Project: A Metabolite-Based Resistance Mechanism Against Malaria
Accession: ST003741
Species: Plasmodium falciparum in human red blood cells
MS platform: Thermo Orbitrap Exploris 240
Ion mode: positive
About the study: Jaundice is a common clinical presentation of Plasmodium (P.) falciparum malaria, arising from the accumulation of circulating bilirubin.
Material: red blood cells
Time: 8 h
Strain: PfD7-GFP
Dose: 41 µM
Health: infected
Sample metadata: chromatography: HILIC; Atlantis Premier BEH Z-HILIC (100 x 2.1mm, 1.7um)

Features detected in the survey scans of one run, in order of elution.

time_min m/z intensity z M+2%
0.02 85.0758 4.5e5 - -
0.02 124.0867 6.3e4 - -
0.12 194.1172 1.8e5 - -
0.30 75.0933 5.6e4 - -
0.33 139.1228 2.6e5 1 -
0.33 168.1574 5.8e4 - -
0.40 144.1381 4.0e4 - -
0.41 167.1540 4.7e5 - -
0.57 259.1226 6.4e4 - -
0.60 393.3385 9.9e4 - -
0.70 130.1587 2.7e5 - -
0.72 663.4524 5.0e5 1 12
0.72 628.1937 4.6e5 1 33
0.72 702.2123 2.9e5 1 39
0.72 721.5055 2.4e5 1 14
0.72 707.4899 2.4e5 - -
0.72 776.2307 1.3e5 1 47
0.72 656.2249 8.1e4 - -
0.72 850.2493 5.9e4 1 -
0.73 554.1750 4.6e5 1 23
0.73 144.9819 3.4e5 - -
0.73 750.4057 3.3e5 1 43
0.73 146.9801 1.5e5 - -
0.73 371.1006 1.2e5 - -
0.73 463.1300 8.9e4 - -
0.73 659.4803 7.9e4 2 -
0.73 736.5416 7.9e4 1 -
0.73 480.1565 7.6e4 - -
0.73 448.2898 6.7e4 - -
0.73 725.5200 6.1e4 - -
0.73 685.4345 5.4e4 - -
0.73 676.4840 5.2e4 - -
0.73 747.5325 4.8e4 - -
0.73 445.1193 4.5e4 - -
0.73 223.0630 4.0e4 - -
0.75 438.3782 2.3e5 - -
0.75 585.2698 1.4e5 1 -
0.75 584.2619 1.2e5 - -
0.75 644.4932 1.2e5 1 -
0.75 667.4779 1.1e5 2 -
